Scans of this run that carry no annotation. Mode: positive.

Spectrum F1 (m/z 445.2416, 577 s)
++++, above 50% of base peak: m/z 445.243
+++, 20-50%: m/z 443.299, 443.334
++, 5-20%: m/z 107.967, 171.008, 236.202, 243.287, 400.245
+, below 5%: m/z 83.085, 113.129, 375.347, 382.111, 389.232, 399.189, 399.223, 407.205, 425.309, 428.376

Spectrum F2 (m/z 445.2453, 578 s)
++++, above 50% of base peak: m/z 445.243
+++, 20-50%: m/z 443.330
+, below 5%: m/z 107.962, 135.119, 151.070, 227.179, 276.941, 295.164, 349.179, 426.325, 430.081, 443.230

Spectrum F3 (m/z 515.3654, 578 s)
++++, above 50% of base peak: m/z 119.079, 164.869, 215.074, 263.129, 311.190, 452.237, 467.855, 475.405, 489.802, 512.497, 512.540, 513.385, 513.505
+++, 20-50%: m/z 182.854, 275.242, 469.305, 511.810, 513.423

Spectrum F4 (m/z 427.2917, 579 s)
++++, above 50% of base peak: m/z 90.978, 161.021, 175.147, 308.071, 332.195, 425.190
+++, 20-50%: m/z 80.951, 155.112, 164.925, 171.132, 243.052, 351.156, 354.326, 362.107, 364.158, 365.221, 425.357

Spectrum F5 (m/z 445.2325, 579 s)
++++, above 50% of base peak: m/z 399.229, 443.292, 443.340
+++, 20-50%: m/z 107.966, 197.111, 247.045, 313.162, 371.228, 429.088, 443.004, 443.255
++, 5-20%: m/z 123.075, 147.120, 162.114, 275.048, 364.853, 428.358, 430.144

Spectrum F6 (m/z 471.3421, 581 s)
++++, above 50% of base peak: m/z 171.017, 264.277, 342.982, 395.184, 407.254, 408.243, 468.531, 468.978, 469.215
+++, 20-50%: m/z 133.086, 134.023, 221.135, 234.115, 251.040, 327.176, 402.881, 469.352, 469.389

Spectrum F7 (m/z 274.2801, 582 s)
++++, above 50% of base peak: m/z 220.141, 228.098, 256.271, 257.075

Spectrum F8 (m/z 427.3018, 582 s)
++++, above 50% of base peak: m/z 427.307
++, 5-20%: m/z 183.135
+, below 5%: m/z 80.951, 151.073, 169.046, 171.138, 258.885, 308.992, 342.200, 343.993, 405.178, 408.381, 425.211, 425.241, 425.279

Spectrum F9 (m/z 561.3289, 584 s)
++++, above 50% of base peak: m/z 559.380, 561.328
+++, 20-50%: m/z 310.313, 559.525
++, 5-20%: m/z 97.102, 140.069, 274.078, 292.260, 299.307, 391.152, 409.313, 421.360, 479.331, 515.315, 530.283, 550.029, 558.952
+, below 5%: m/z 310.188

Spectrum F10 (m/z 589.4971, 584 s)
++++, above 50% of base peak: m/z 587.548
+++, 20-50%: m/z 589.490
++, 5-20%: m/z 87.045, 175.127, 266.994, 282.288, 310.309, 389.257, 452.910, 504.309, 530.330, 531.502, 561.075, 585.352, 587.359, 587.422, 587.459, 587.501

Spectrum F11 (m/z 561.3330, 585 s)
++++, above 50% of base peak: m/z 559.385
+++, 20-50%: m/z 559.517
++, 5-20%: m/z 282.280, 310.311, 327.336, 393.063, 458.070, 458.293, 558.723
+, below 5%: m/z 90.979, 261.176, 318.217, 346.904, 381.262, 525.790, 552.836, 558.431, 559.269

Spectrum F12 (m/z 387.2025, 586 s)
++++, above 50% of base peak: m/z 387.198
+++, 20-50%: m/z 385.266
++, 5-20%: m/z 233.222, 287.798, 341.185
+, below 5%: m/z 80.946, 89.058, 166.160, 170.958, 263.162, 279.212, 312.255, 371.227, 382.311, 385.192, 385.331

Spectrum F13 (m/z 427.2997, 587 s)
++++, above 50% of base peak: m/z 427.303
++, 5-20%: m/z 84.082, 89.058, 167.052, 227.207, 396.227, 425.237, 425.271
+, below 5%: m/z 90.976, 140.971, 177.053, 204.132, 240.228, 264.126, 290.962, 369.251, 407.234, 425.200

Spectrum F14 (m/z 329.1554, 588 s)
++++, above 50% of base peak: m/z 329.160
++, 5-20%: m/z 153.165, 158.962, 165.116, 218.039, 279.983, 282.276, 283.153, 283.180, 313.279, 327.160, 327.213
+, below 5%: m/z 214.056

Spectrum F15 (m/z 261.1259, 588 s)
++++, above 50% of base peak: m/z 80.949, 187.138, 246.052, 259.125

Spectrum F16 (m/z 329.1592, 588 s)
++++, above 50% of base peak: m/z 329.155
+++, 20-50%: m/z 283.152
++, 5-20%: m/z 85.097, 90.979, 125.101, 179.071, 263.893, 282.246, 284.157, 284.807, 312.222, 327.139, 327.183, 327.244, 327.389
+, below 5%: m/z 225.787, 327.210

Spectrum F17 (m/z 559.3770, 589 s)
++++, above 50% of base peak: m/z 559.381
++, 5-20%: m/z 391.036, 556.352
+, below 5%: m/z 88.049, 101.059, 175.133, 182.113, 239.152, 319.212, 322.977, 371.003, 372.097, 386.350, 471.331, 515.012, 536.852, 553.397, 556.442

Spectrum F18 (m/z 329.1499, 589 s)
++++, above 50% of base peak: m/z 90.975, 271.126, 327.190
+++, 20-50%: m/z 79.002, 80.943, 162.903, 176.054, 186.067, 270.080, 283.150, 327.066, 327.347

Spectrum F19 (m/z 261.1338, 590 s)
++++, above 50% of base peak: m/z 261.131
+, below 5%: m/z 129.070, 133.067, 175.062, 176.150, 245.151, 259.287

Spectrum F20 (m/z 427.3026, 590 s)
++++, above 50% of base peak: m/z 427.300
++, 5-20%: m/z 159.083, 408.372, 425.215
+, below 5%: m/z 91.054, 141.125, 158.962, 190.900, 219.139, 303.137, 350.264, 358.951, 367.022, 369.203, 391.094, 424.455, 425.248

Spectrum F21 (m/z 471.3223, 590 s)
++++, above 50% of base peak: m/z 95.012, 106.073, 171.017, 173.965, 227.197, 256.913, 281.108, 293.800, 301.008, 349.182, 354.266, 400.961, 405.214, 426.286, 428.339, 455.905, 468.303, 468.355

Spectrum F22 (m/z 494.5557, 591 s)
++++, above 50% of base peak: m/z 99.081, 113.140, 140.112, 151.152, 155.015, 158.963, 171.010, 194.989, 226.897, 239.109, 316.231, 323.147, 363.184, 415.243, 417.117, 435.264, 475.395, 489.794

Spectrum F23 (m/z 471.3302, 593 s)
++++, above 50% of base peak: m/z 471.328
++, 5-20%: m/z 171.012, 283.185, 349.160, 423.319, 429.231, 451.368, 468.543
+, below 5%: m/z 87.044, 155.023, 169.997, 175.060, 237.103, 441.346, 468.331, 468.382, 469.239, 469.318

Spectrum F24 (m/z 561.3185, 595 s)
++++, above 50% of base peak: m/z 559.382, 561.326
+++, 20-50%: m/z 559.523
++, 5-20%: m/z 165.977, 175.146, 282.279, 310.309, 515.011, 515.316, 516.891, 538.349, 559.325
+, below 5%: m/z 121.104, 183.063, 204.915, 309.330, 516.317, 524.412

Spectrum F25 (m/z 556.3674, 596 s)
++++, above 50% of base peak: m/z 553.842, 554.423
+++, 20-50%: m/z 89.059, 177.126, 203.134, 509.399, 553.360, 554.369, 554.534
++, 5-20%: m/z 87.046, 129.090, 165.089, 221.150, 307.267, 355.196, 417.271, 532.354, 553.420

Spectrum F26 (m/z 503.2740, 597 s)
++++, above 50% of base peak: m/z 111.117, 123.039, 148.842, 457.287, 477.395, 501.304, 501.368
+++, 20-50%: m/z 87.057, 162.040, 274.928, 367.264, 443.333, 447.274, 458.291, 465.011, 465.366, 500.414, 501.260

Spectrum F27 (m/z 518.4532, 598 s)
++++, above 50% of base peak: m/z 515.355, 516.355
+++, 20-50%: m/z 515.309, 518.456
++, 5-20%: m/z 80.944, 95.083, 125.123, 172.008, 190.903, 199.164, 245.097, 273.096, 299.132, 300.959, 341.130, 354.229, 445.229, 516.796

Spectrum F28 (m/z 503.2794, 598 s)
++++, above 50% of base peak: m/z 503.283
++, 5-20%: m/z 276.914, 291.241, 301.124, 367.247, 369.015, 385.299, 437.212, 438.003, 457.284, 458.284, 466.030, 501.202, 501.335, 501.390
+, below 5%: m/z 80.946, 121.000, 168.069

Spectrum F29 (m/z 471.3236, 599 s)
++++, above 50% of base peak: m/z 471.330
++, 5-20%: m/z 354.995, 469.351
+, below 5%: m/z 87.044, 153.003, 170.990, 183.130, 235.014, 269.148, 283.020, 341.324, 346.013, 384.334, 386.997, 425.176, 468.258, 468.539, 469.193

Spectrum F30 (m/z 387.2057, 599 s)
++++, above 50% of base peak: m/z 385.258
+++, 20-50%: m/z 341.189, 385.290
++, 5-20%: m/z 80.950, 82.946, 90.975, 123.118, 141.093, 180.875, 218.877, 283.157, 295.192, 336.831, 342.205, 348.089, 351.128, 372.674
+, below 5%: m/z 346.973

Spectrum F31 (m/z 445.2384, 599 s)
++++, above 50% of base peak: m/z 443.308, 445.238
++, 5-20%: m/z 139.035, 179.066, 208.929, 225.041, 238.949, 341.214, 357.177, 399.237, 400.238
+, below 5%: m/z 110.033, 359.037

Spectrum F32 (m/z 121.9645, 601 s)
++++, above 50% of base peak: m/z 121.967
+++, 20-50%: m/z 122.097
++, 5-20%: m/z 122.072

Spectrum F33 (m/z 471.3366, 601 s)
++++, above 50% of base peak: m/z 90.977, 107.966, 113.024, 133.083, 142.932, 158.985, 265.995, 284.189, 286.989, 303.969, 332.326, 363.168, 395.210, 452.379, 468.836, 469.551
+++, 20-50%: m/z 409.172, 453.320

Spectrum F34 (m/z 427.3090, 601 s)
++++, above 50% of base peak: m/z 427.305
++, 5-20%: m/z 90.977, 115.072, 115.961, 167.056, 260.961, 301.298, 334.654, 343.137, 412.189, 425.195, 425.306, 425.462
+, below 5%: m/z 360.883

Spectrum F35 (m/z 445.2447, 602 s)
++++, above 50% of base peak: m/z 445.238
+++, 20-50%: m/z 443.294, 443.331
++, 5-20%: m/z 106.949, 157.121, 191.102, 277.176, 343.156, 385.360, 399.237, 442.929
+, below 5%: m/z 195.114, 205.052, 315.184, 379.187, 386.184, 396.799, 403.181

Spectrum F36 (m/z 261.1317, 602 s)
++++, above 50% of base peak: m/z 261.131
++, 5-20%: m/z 164.101
+, below 5%: m/z 135.082, 137.109, 148.088, 176.012

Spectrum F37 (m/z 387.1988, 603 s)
++++, above 50% of base peak: m/z 387.201
++, 5-20%: m/z 385.215, 385.255
+, below 5%: m/z 90.975, 94.067, 155.078, 180.963, 217.041, 219.063, 252.877, 300.142, 316.121, 320.857, 341.174, 342.200, 371.152, 373.231, 385.292

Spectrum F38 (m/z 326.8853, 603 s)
++++, above 50% of base peak: m/z 90.976, 283.151
+++, 20-50%: m/z 158.966, 325.104
++, 5-20%: m/z 92.978, 99.115, 135.091, 161.110, 186.227, 258.879, 262.020, 284.911, 324.325, 325.189

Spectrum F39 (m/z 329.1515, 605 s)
++++, above 50% of base peak: m/z 158.964, 327.219
+++, 20-50%: m/z 89.057, 90.976, 97.067, 111.055, 135.082, 165.115, 203.066, 207.110, 211.041, 271.912, 283.152, 284.155, 305.005, 307.961, 327.191, 327.388

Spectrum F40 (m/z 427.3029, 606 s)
++++, above 50% of base peak: m/z 427.303
++, 5-20%: m/z 90.977, 128.995, 141.049, 171.149, 190.903, 190.969, 213.920, 226.952, 258.895, 351.293, 362.149, 372.323, 385.171, 425.083, 425.168
+, below 5%: m/z 337.311, 337.860

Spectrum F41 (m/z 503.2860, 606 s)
++++, above 50% of base peak: m/z 503.282
++, 5-20%: m/z 164.915, 334.991, 458.288, 501.351
+, below 5%: m/z 79.920, 81.070, 174.015, 187.951, 200.014, 212.110, 285.183, 355.223, 383.246, 400.233, 435.208, 437.196, 485.229

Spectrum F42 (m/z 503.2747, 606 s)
++++, above 50% of base peak: m/z 135.123, 457.279, 501.345
+++, 20-50%: m/z 115.071, 135.000, 135.082, 140.974, 154.066, 162.995, 201.079, 219.105, 268.997, 278.280, 333.138, 399.239, 433.287, 441.053, 458.232

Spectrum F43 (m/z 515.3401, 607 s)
++++, above 50% of base peak: m/z 101.060, 175.099, 247.173, 256.260, 264.855, 266.111, 397.228, 427.269, 473.327, 512.498, 513.283, 513.341
+++, 20-50%: m/z 89.062, 161.081, 327.191, 372.215, 473.273, 513.498

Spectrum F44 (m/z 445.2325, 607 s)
++++, above 50% of base peak: m/z 443.290
+++, 20-50%: m/z 299.065, 399.233
++, 5-20%: m/z 80.947, 82.948, 86.099, 104.988, 107.964, 243.936, 249.158, 252.126, 309.214, 349.364, 355.148, 357.199, 376.926, 401.996, 443.253

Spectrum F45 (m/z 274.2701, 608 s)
++++, above 50% of base peak: m/z 123.046, 140.065, 187.104, 204.990, 208.982, 217.081, 256.264
+++, 20-50%: m/z 211.095

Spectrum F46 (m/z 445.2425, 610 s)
++++, above 50% of base peak: m/z 445.239
+++, 20-50%: m/z 443.302, 443.332
++, 5-20%: m/z 116.087, 399.228, 400.245, 443.244
+, below 5%: m/z 198.016, 211.058, 226.959, 268.938, 279.983, 318.208, 335.279, 339.087, 415.500, 431.252, 443.122

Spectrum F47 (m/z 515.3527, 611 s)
++++, above 50% of base peak: m/z 515.354
++, 5-20%: m/z 80.950, 134.174, 158.954, 175.091, 208.921, 256.265, 512.493, 513.344
+, below 5%: m/z 159.105, 227.206, 350.968, 351.012, 411.260, 454.008, 469.360, 474.959, 512.391

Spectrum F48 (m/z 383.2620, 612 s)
++++, above 50% of base peak: m/z 87.043, 142.119, 321.174, 381.341
+++, 20-50%: m/z 80.948, 131.064, 191.000, 203.026, 235.134, 241.107

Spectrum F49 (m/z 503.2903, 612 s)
++++, above 50% of base peak: m/z 503.284
+++, 20-50%: m/z 501.350
++, 5-20%: m/z 87.053, 102.868, 121.013, 135.117, 226.945, 315.008, 337.164, 363.248, 371.003, 386.999, 399.237, 403.201, 439.170, 458.279, 483.365, 501.310

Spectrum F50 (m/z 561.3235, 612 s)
++++, above 50% of base peak: m/z 559.384, 561.330
+++, 20-50%: m/z 559.521
++, 5-20%: m/z 159.095, 208.121, 247.011, 282.279, 311.101, 311.310, 319.238, 375.202, 480.228, 516.316, 517.341, 533.356
+, below 5%: m/z 135.001, 323.201, 515.529

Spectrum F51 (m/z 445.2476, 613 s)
++++, above 50% of base peak: m/z 445.243
++, 5-20%: m/z 399.232, 443.306
+, below 5%: m/z 107.969, 175.032, 183.063, 205.190, 225.054, 226.949, 227.017, 273.172, 277.177, 311.153, 400.231, 401.474, 402.979, 429.087, 443.202

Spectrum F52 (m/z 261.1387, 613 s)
++++, above 50% of base peak: m/z 139.106

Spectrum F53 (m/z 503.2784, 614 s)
++++, above 50% of base peak: m/z 503.282
++, 5-20%: m/z 97.981, 336.995, 457.274, 501.280, 501.332, 501.379
+, below 5%: m/z 115.072, 178.093, 180.066, 202.900, 205.047, 242.109, 298.975, 396.947, 399.227, 432.972, 446.166

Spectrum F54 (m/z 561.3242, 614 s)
++++, above 50% of base peak: m/z 559.380, 559.519, 561.322
++, 5-20%: m/z 121.104, 158.962, 188.928, 227.042, 258.976, 282.285, 293.206, 310.305, 469.312, 472.431, 497.119, 515.312, 516.339, 525.360, 558.408

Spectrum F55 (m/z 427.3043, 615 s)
++++, above 50% of base peak: m/z 427.303
+++, 20-50%: m/z 90.976
++, 5-20%: m/z 109.075, 164.069, 171.101, 198.979, 237.037, 288.131, 290.969, 307.156, 319.199, 371.356, 379.205, 409.213
+, below 5%: m/z 200.008, 260.131, 305.168, 401.997

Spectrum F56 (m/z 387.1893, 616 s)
++++, above 50% of base peak: m/z 385.255
+++, 20-50%: m/z 168.054, 342.208, 385.296
++, 5-20%: m/z 90.977, 187.097, 251.089, 283.154, 283.265, 328.998, 341.140, 341.191, 344.968, 345.147, 365.983, 371.225, 385.069, 385.144

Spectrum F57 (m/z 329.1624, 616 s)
++++, above 50% of base peak: m/z 329.159
+++, 20-50%: m/z 327.382
++, 5-20%: m/z 90.974, 124.087, 158.967, 159.961, 162.908, 190.966, 254.964, 262.136, 262.964, 283.144, 312.229, 327.219

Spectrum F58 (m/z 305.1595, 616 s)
++++, above 50% of base peak: m/z 305.156
++, 5-20%: m/z 153.163, 222.973, 303.111, 303.147
+, below 5%: m/z 148.032, 238.905, 301.325, 303.236

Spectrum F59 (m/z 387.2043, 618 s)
++++, above 50% of base peak: m/z 387.199
+++, 20-50%: m/z 385.256, 385.296
++, 5-20%: m/z 341.195, 376.251
+, below 5%: m/z 87.046, 184.883, 198.090, 273.049, 283.159, 283.252, 317.109, 342.196, 362.964, 371.241

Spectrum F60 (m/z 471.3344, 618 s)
++++, above 50% of base peak: m/z 471.329
++, 5-20%: m/z 397.058, 469.350
+, below 5%: m/z 83.085, 87.039, 133.087, 286.837, 297.024, 368.148, 468.412, 468.507, 468.987, 469.155, 469.311

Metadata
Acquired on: maXis
Study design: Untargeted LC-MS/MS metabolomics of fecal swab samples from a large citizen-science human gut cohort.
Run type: blank
Dataset: AmericanGut3K dataset
